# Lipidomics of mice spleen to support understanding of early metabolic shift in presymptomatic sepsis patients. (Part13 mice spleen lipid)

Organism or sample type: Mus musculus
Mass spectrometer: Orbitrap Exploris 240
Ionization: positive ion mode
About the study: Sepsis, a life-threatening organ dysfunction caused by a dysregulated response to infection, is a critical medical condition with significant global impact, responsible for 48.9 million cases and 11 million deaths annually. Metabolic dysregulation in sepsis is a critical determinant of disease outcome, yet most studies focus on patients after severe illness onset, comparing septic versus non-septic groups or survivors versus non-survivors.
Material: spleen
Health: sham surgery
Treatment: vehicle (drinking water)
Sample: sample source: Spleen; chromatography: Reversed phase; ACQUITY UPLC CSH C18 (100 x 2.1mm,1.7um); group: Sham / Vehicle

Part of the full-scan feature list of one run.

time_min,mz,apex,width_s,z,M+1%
16.95,920.865,5.4e5,4,1,75
16.95,484.384,2.0e5,274,1,25
16.96,852.801,1.0e6,4,1,54
16.96,908.864,6.9e5,5,1,61
16.96,857.757,4.2e5,5,1,62
16.96,956.863,2.1e5,5,1,66
16.96,873.730,2.1e5,5,1,71
16.99,1296.180,2.2e5,5,1,48
17.17,1028.953,1.9e5,4,1,69
17.20,932.864,2.1e5,5,1,63
17.21,906.848,2.3e5,5,1,58
17.22,880.833,6.0e5,4,1,66
17.22,936.896,3.8e5,4,1,65
17.22,885.788,2.9e5,4,1,62
17.45,908.864,3.8e5,4,1,64
17.45,964.927,2.5e5,5,1,71
17.67,936.895,1.8e5,7,1,66
17.78,1195.125,2.2e5,5,1,97
18.02,1263.187,3.6e5,4,1,97
18.30,710.395,1.8e5,182,-,-
18.61,459.362,1.9e5,205,-,-
19.65,371.240,4.4e5,254,-,-
20.42,228.105,7.8e5,184,-,-
20.64,721.579,3.9e5,261,-,-
20.68,243.942,2.1e5,179,-,-
20.84,722.582,2.0e5,258,-,-
20.97,216.923,3.9e5,149,-,-
20.98,217.105,3.0e5,110,-,-
21.00,360.363,1.8e6,38,1,28
21.00,488.301,5.6e5,3,1,25
21.00,810.602,5.2e5,3,1,35
21.00,295.957,5.1e5,7,1,12
21.00,368.425,4.1e5,3,1,27
21.00,685.436,2.6e5,258,1,60
21.00,759.571,2.6e5,2,-,-
21.00,332.331,2.2e5,7,-,-
21.00,732.549,1.8e5,3,-,-
21.01,226.952,1.5e6,8,1,4
21.01,272.944,4.9e5,7,1,14
21.01,900.804,2.7e5,3,-,-
21.01,415.212,2.5e5,3,-,-
21.01,279.179,1.8e5,6,-,-
21.02,430.914,6.5e5,7,-,-
21.02,362.926,4.3e5,7,-,-
21.02,395.411,4.1e5,3,1,27
21.02,498.901,3.6e5,7,-,-
21.02,566.889,3.3e5,7,-,-
21.02,634.876,2.8e5,6,-,-
21.02,408.919,2.5e5,7,1,17
21.02,242.925,2.3e5,7,-,-
21.02,702.864,2.1e5,5,-,-
21.03,288.922,8.0e5,12,1,4
21.03,492.884,2.3e5,7,-,-
21.03,304.895,2.1e5,12,-,-
21.03,560.871,1.9e5,7,-,-
21.03,220.935,1.8e5,19,-,-
21.03,628.858,1.8e5,6,-,-
21.05,424.897,3.0e5,9,-,-
21.38,379.014,3.8e5,5,1,16
21.41,513.843,8.8e5,4,1,13
21.41,531.854,2.2e5,4,-,-
21.41,471.796,2.1e5,4,-,-
21.71,379.014,1.8e5,6,-,-
